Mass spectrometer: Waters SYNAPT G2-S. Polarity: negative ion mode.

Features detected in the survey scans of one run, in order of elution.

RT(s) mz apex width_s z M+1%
684 421.272 1.9e3 23 - -
684 844.502 1.8e3 7 - -
684 777.555 1.6e3 6 - -
684 761.494 1.5e3 6 - -
684 800.469 1.4e3 10 1 50
684 618.377 1.3e3 10 - -
684 811.557 1.3e3 17 - -
684 799.536 1.2e3 28 - -
684 733.494 1.2e3 18 - -
684 452.322 1.1e3 20 - -
684 898.547 1.0e3 12 - -
684 847.542 1.0e3 20 - -
684 830.518 9.6e2 18 - -
684 712.417 9.3e2 10 - -
684 891.476 8.9e2 14 - -
684 818.567 8.9e2 14 - -
684 814.523 8.4e2 20 - -
684 827.483 8.3e2 24 - -
684 835.566 8.3e2 33 - -
684 804.502 8.2e2 8 - -
684 878.491 8.2e2 8 - -
684 758.531 7.3e2 34 - -
684 852.534 6.9e2 18 - -
684 646.371 6.6e2 23 - -
684 714.474 6.4e2 20 - -
684 663.445 5.8e2 35 - -
684 681.402 5.7e2 13 - -
684 673.476 5.5e2 15 - -
684 863.551 5.2e2 10 - -
685 810.494 9.0e2 20 - -
685 841.450 8.1e2 37 - -
686 850.494 6.0e2 10 - -
687 833.600 6.5e2 22 - -
688 855.510 8.7e2 7 - -
688 866.517 6.7e2 4 - -
689 700.416 1.6e3 6 1 47
689 874.581 9.6e2 11 - -
689 880.486 8.2e2 16 - -
689 820.581 4.6e2 15 - -
690 839.484 3.0e3 8 1 61
690 760.528 2.8e3 8 1 56
690 682.589 2.1e3 17 1 44
690 476.278 1.8e3 13 - -
690 796.535 1.7e3 15 - -
690 662.441 1.6e3 42 - -
690 792.487 1.4e3 25 - -
690 828.499 1.2e3 32 - -
690 875.584 1.0e3 9 - -
690 544.448 1.0e3 6 - -
690 714.397 1.0e3 9 - -
690 842.546 9.9e2 22 - -
690 845.497 9.8e2 35 - -
690 812.509 8.8e2 28 - -
690 672.387 8.8e2 23 - -
690 784.478 8.7e2 11 - -
690 632.390 8.5e2 8 - -
690 848.554 7.7e2 9 1 83
690 878.552 7.6e2 9 - -
690 535.303 7.5e2 28 - -
690 880.569 6.3e2 10 - -
690 886.497 6.1e2 11 - -
690 702.428 5.6e2 7 - -
690 648.421 5.5e2 11 - -
690 838.523 5.4e2 9 - -
690 811.508 5.2e2 12 - -
690 779.501 4.8e2 15 - -
690 337.205 4.0e2 12 - -
690 733.502 3.6e2 13 - -
691 752.521 3.5e3 7 1 55
691 760.525 3.4e3 10 1 45
691 554.477 3.3e3 5 1 37
691 526.291 2.9e3 11 - -
691 478.293 2.9e3 12 1 20
691 784.508 2.4e3 4 - -
691 761.479 2.4e3 6 - -
691 688.489 2.3e3 10 1 37
691 686.475 2.3e3 10 1 50
691 822.561 2.3e3 7 - -
691 836.546 2.2e3 9 1 62
691 736.525 2.1e3 5 1 33
691 728.522 2.1e3 6 1 59
691 479.319 2.0e3 26 - -
691 508.472 2.0e3 5 - -
691 564.402 1.9e3 11 - -
691 700.525 1.8e3 6 1 64
691 538.518 1.7e3 5 - -
691 646.613 1.6e3 6 - -
691 726.539 1.6e3 7 1 42
691 574.496 1.6e3 9 1 31
691 826.482 1.6e3 29 - -
691 776.517 1.6e3 7 1 55
691 267.116 1.6e3 15 - -
691 824.469 1.6e3 8 - -
691 760.489 1.5e3 21 - -
691 680.617 1.5e3 7 1 63
691 720.494 1.4e3 6 - -
691 697.475 1.4e3 6 - -
691 646.406 1.4e3 6 - -
691 674.401 1.3e3 9 - -
691 846.515 1.3e3 7 1 36
691 490.330 1.3e3 6 - -
691 778.570 1.3e3 14 1 52
691 882.505 1.2e3 6 - -
691 662.403 1.2e3 24 - -
691 559.350 1.2e3 7 - -
691 816.548 1.1e3 7 - -
691 762.542 1.1e3 6 - -
691 803.519 1.1e3 25 - -
691 498.261 1.1e3 11 - -
691 698.510 1.1e3 8 - -
691 900.562 1.1e3 6 - -
691 756.555 1.1e3 9 1 65
691 800.547 1.1e3 7 - -
691 758.500 1.0e3 5 - -
691 825.545 1.0e3 27 - -
691 866.504 9.9e2 5 - -
691 836.509 9.2e2 11 - -
691 746.559 9.0e2 28 - -
691 450.264 9.0e2 6 - -
691 616.360 8.9e2 5 - -
691 672.466 8.6e2 6 - -
691 845.520 8.6e2 10 - -
691 447.287 8.6e2 7 - -
691 716.412 8.6e2 17 - -
691 739.485 8.4e2 14 - -
691 452.278 8.0e2 15 - -
691 784.546 8.0e2 8 - -
691 678.601 7.8e2 7 - -
691 908.593 7.7e2 15 - -
691 534.392 7.6e2 11 - -
691 670.589 7.4e2 17 - -
691 661.392 6.9e2 12 - -
691 734.508 6.7e2 19 - -
691 872.491 6.5e2 12 - -
691 782.534 6.3e2 9 - -
691 662.473 6.0e2 7 - -
691 620.390 5.8e2 22 - -
691 902.502 5.0e2 13 - -
691 847.568 4.7e2 10 - -
691 861.498 4.3e2 9 - -
692 630.376 6.5e2 12 - -
692 777.535 6.3e2 10 - -
692 882.579 6.0e2 7 - -
692 529.312 6.0e2 21 - -
692 909.551 5.5e2 8 - -
692 688.416 5.1e2 6 - -
694 566.254 2.1e3 7 1 33
694 603.312 1.8e3 6 1 31
695 604.361 1.7e3 10 - -
695 854.517 6.1e2 18 - -
695 886.506 6.0e2 31 - -
695 778.498 4.7e2 21 - -
696 840.461 1.1e3 7 - -
696 829.503 6.7e2 9 - -
697 821.536 1.6e3 7 1 38
697 816.541 9.4e2 19 - -
697 562.350 9.1e2 11 - -
697 847.449 7.4e2 13 - -
697 787.516 7.0e2 11 - -
697 842.448 5.4e2 11 - -
697 878.497 4.0e2 31 - -
697 870.495 3.4e2 15 - -
698 412.289 2.0e3 4 - -
698 869.480 6.9e2 20 - -
698 821.503 4.6e2 9 - -
698 812.495 4.2e2 11 - -
699 906.586 6.0e2 19 - -
700 818.492 7.9e2 8 - -
700 875.570 7.8e2 12 - -
700 796.526 4.7e2 10 - -
700 778.522 3.7e2 7 - -
701 786.510 1.0e3 8 - -
701 739.501 8.1e2 11 - -
701 810.511 7.5e2 10 - -
701 874.543 6.5e2 11 - -
701 828.488 5.8e2 8 - -
701 702.434 5.6e2 12 - -
701 481.312 5.5e2 11 - -
701 754.428 5.0e2 13 - -
701 786.488 4.1e2 4 - -
701 814.516 3.8e2 13 - -
701 634.409 3.4e2 6 - -
702 570.466 1.9e3 6 1 36
702 534.488 8.4e2 12 1 51
702 797.542 8.0e2 11 - -
702 791.495 6.0e2 11 - -
702 881.492 5.6e2 11 - -
702 864.468 5.5e2 13 - -
702 884.486 4.8e2 9 - -
702 836.520 4.5e2 6 - -
702 899.591 4.3e2 24 - -
702 817.545 3.6e2 11 - -
702 908.598 3.5e2 11 - -
703 580.494 2.5e3 9 1 39
703 492.346 9.6e2 9 - -
703 835.529 8.1e2 5 - -
703 824.465 5.6e2 11 - -
703 213.015 3.7e2 19 - -
705 650.402 7.4e2 6 - -
705 848.536 5.5e2 9 - -
705 467.294 4.0e2 10 - -
705 869.567 3.3e2 9 - -
706 467.315 6.6e2 9 - -
707 772.513 7.0e2 9 - -
707 467.301 7.0e2 11 - -
707 693.422 4.0e2 11 - -
708 480.318 6.5e2 5 - -
709 535.400 3.3e3 6 1 42
709 868.487 1.4e3 15 - -
709 721.476 5.6e2 18 - -
709 852.578 5.0e2 5 - -
709 850.476 4.3e2 8 - -
710 842.674 8.0e2 7 - -
710 868.503 6.5e2 9 - -
710 804.507 6.4e2 11 - -
710 909.546 4.3e2 9 - -
710 800.458 3.4e2 16 - -
711 898.583 8.4e2 15 - -
711 840.440 5.6e2 10 - -
711 505.337 4.3e2 34 - -
711 826.477 3.8e2 9 - -
712 868.530 3.4e2 6 - -
714 313.239 5.1e2 8 - -
716 831.597 8.6e2 11 1 49
716 786.489 4.2e2 9 - -
716 908.586 3.7e2 21 - -
717 794.532 3.3e3 10 - -
717 763.508 2.3e3 9 - -
717 874.562 1.9e3 7 - -
717 821.525 1.6e3 7 - -
717 724.522 1.5e3 9 - -
717 885.539 1.5e3 20 - -
717 358.283 1.3e3 4 - -
717 843.511 1.2e3 9 - -
717 869.495 1.1e3 7 - -
717 795.572 1.1e3 9 1 66
717 713.491 8.8e2 20 - -
717 327.232 8.6e2 6 - -
717 831.672 8.2e2 11 - -
717 670.591 7.9e2 5 - -
717 466.329 7.9e2 10 - -
717 804.510 7.6e2 9 - -
717 734.473 7.4e2 10 - -
717 423.286 7.4e2 11 - -
717 463.288 7.3e2 38 1 38
717 485.312 6.3e2 7 - -
717 421.272 6.1e2 10 - -
717 730.535 6.1e2 10 - -
717 850.464 6.0e2 17 - -
717 605.363 5.5e2 8 - -
717 734.510 5.4e2 9 - -
717 871.539 5.4e2 12 - -
717 886.499 4.9e2 12 - -
717 846.544 4.7e2 11 - -
717 397.368 4.6e2 8 - -
717 672.475 4.5e2 12 - -
717 870.484 4.4e2 21 - -
717 662.476 4.0e2 6 - -
717 898.547 3.9e2 11 - -
717 829.502 3.9e2 17 - -
717 931.520 3.5e2 14 - -
717 720.468 3.3e2 5 - -
717 850.510 3.3e2 9 - -
718 680.619 2.2e3 8 1 43
718 502.289 1.7e3 9 - -
718 797.530 1.4e3 10 - -
718 772.521 1.4e3 13 - -
718 724.529 1.3e3 8 - -
718 353.342 1.3e3 4 - -
718 761.483 1.3e3 8 - -
718 667.606 1.3e3 7 - -
718 700.418 1.2e3 8 1 31
718 370.277 1.1e3 6 - -
718 824.543 1.1e3 7 - -
718 604.361 1.1e3 6 1 42
718 662.442 9.7e2 22 - -
718 822.570 9.4e2 6 - -
718 726.540 9.3e2 7 - -
718 850.562 8.5e2 28 - -
718 772.478 8.0e2 9 - -
718 836.534 7.8e2 6 - -
718 869.525 7.6e2 7 - -
718 732.489 7.5e2 9 1 53
718 251.132 6.7e2 11 - -
718 729.524 6.7e2 11 - -
718 467.307 6.7e2 16 - -
718 634.613 6.5e2 3 - -
718 439.284 6.2e2 12 - -
718 778.535 6.1e2 9 - -
718 689.492 5.7e2 8 - -
718 789.504 5.6e2 7 - -
718 437.267 5.5e2 10 - -
718 820.575 5.2e2 7 - -
718 838.555 5.1e2 11 - -
718 814.528 4.8e2 11 - -
718 847.540 4.4e2 11 - -
718 870.542 4.1e2 9 - -
718 860.493 3.8e2 34 - -
718 701.529 3.7e2 22 - -
718 844.565 3.5e2 21 - -
718 846.567 3.4e2 34 - -
719 354.301 3.2e3 3 - -
719 844.494 1.6e3 34 - -
719 899.571 1.5e3 14 1 42
719 736.527 1.1e3 21 - -
719 670.586 4.9e2 15 - -
719 799.532 4.4e2 22 - -
719 828.562 4.4e2 6 - -
719 863.509 4.0e2 21 - -
719 751.512 3.9e2 9 - -
719 816.539 3.6e2 13 - -
719 714.432 3.3e2 17 - -
719 646.614 3.3e2 9 - -
720 809.512 1.0e3 13 - -
720 739.502 8.3e2 15 - -
720 696.470 6.6e2 7 1 67
720 822.528 6.5e2 21 - -
720 776.520 5.8e2 5 - -
720 659.513 4.1e2 31 - -
720 782.533 3.9e2 22 - -
720 618.376 3.7e2 16 - -
721 888.674 3.4e3 7 1 49
721 357.279 2.9e3 3 - -
721 666.603 2.3e3 7 - -
721 760.527 1.5e3 9 - -
721 810.551 1.4e3 13 - -
721 688.490 1.3e3 10 - -
721 769.500 1.3e3 20 - -
721 830.670 1.2e3 10 - -
721 716.566 1.1e3 7 1 36
721 836.544 1.0e3 19 - -
721 713.498 8.4e2 6 - -
721 818.562 7.8e2 10 - -
721 762.574 7.5e2 4 - -
721 777.564 7.2e2 7 - -
721 449.304 6.2e2 8 - -
721 646.407 6.1e2 8 - -
721 620.597 5.9e2 7 1 61
721 835.514 5.8e2 8 - -
721 781.498 5.8e2 6 - -
721 876.675 5.8e2 15 - -
721 754.429 5.2e2 6 - -
721 787.504 5.2e2 13 - -
721 297.243 5.1e2 9 - -
721 831.657 4.8e2 6 - -
721 816.509 4.6e2 16 - -
721 632.392 4.4e2 9 - -
721 372.283 4.4e2 17 - -
721 672.496 4.4e2 19 - -
721 580.493 4.1e2 4 - -
721 848.518 3.6e2 5 - -
722 874.577 1.6e3 5 - -
722 822.561 1.0e3 20 - -
722 812.508 6.7e2 21 - -
722 550.351 4.6e2 12 - -
722 826.488 4.1e2 27 - -
722 648.421 3.3e2 17 - -
723 847.445 6.8e2 18 - -
725 739.511 5.4e2 17 - -
725 871.529 5.4e2 15 - -
726 752.550 1.2e3 7 - -
726 796.529 8.7e2 20 - -
726 845.503 8.6e2 13 - -
726 854.511 5.9e2 10 1 48
726 821.507 5.3e2 17 - -
726 928.587 4.8e2 23 - -
726 856.531 4.7e2 17 - -
726 886.545 4.2e2 12 - -
726 804.518 4.1e2 13 - -
726 815.481 4.0e2 19 - -
726 867.552 3.9e2 11 1 78
726 799.541 3.6e2 21 - -
726 778.497 3.6e2 12 - -
726 755.536 3.6e2 10 - -
726 759.521 3.5e2 10 - -
726 810.487 3.3e2 14 - -
728 775.543 3.3e3 10 - -
728 478.293 3.3e3 11 1 28
728 898.577 2.6e3 9 1 48
728 283.264 2.6e3 8 1 31
728 760.491 2.5e3 10 1 59
728 715.508 2.5e3 11 - -
728 736.490 2.5e3 9 1 55
728 878.646 2.1e3 9 1 59
728 371.280 2.0e3 6 - -
728 498.261 1.9e3 10 1 31
728 795.536 1.3e3 13 1 61
728 868.488 1.2e3 10 - -
728 862.507 1.1e3 16 - -
728 810.555 1.1e3 22 - -
728 804.564 1.1e3 10 - -
728 840.451 1.1e3 19 - -
728 905.663 1.1e3 9 1 38
728 835.526 9.3e2 12 - -
728 852.499 9.1e2 14 - -
728 327.233 8.2e2 14 - -
728 818.569 7.7e2 8 - -
728 848.549 7.7e2 15 - -
728 870.507 7.6e2 16 1 66
728 117.929 6.9e2 16 - -
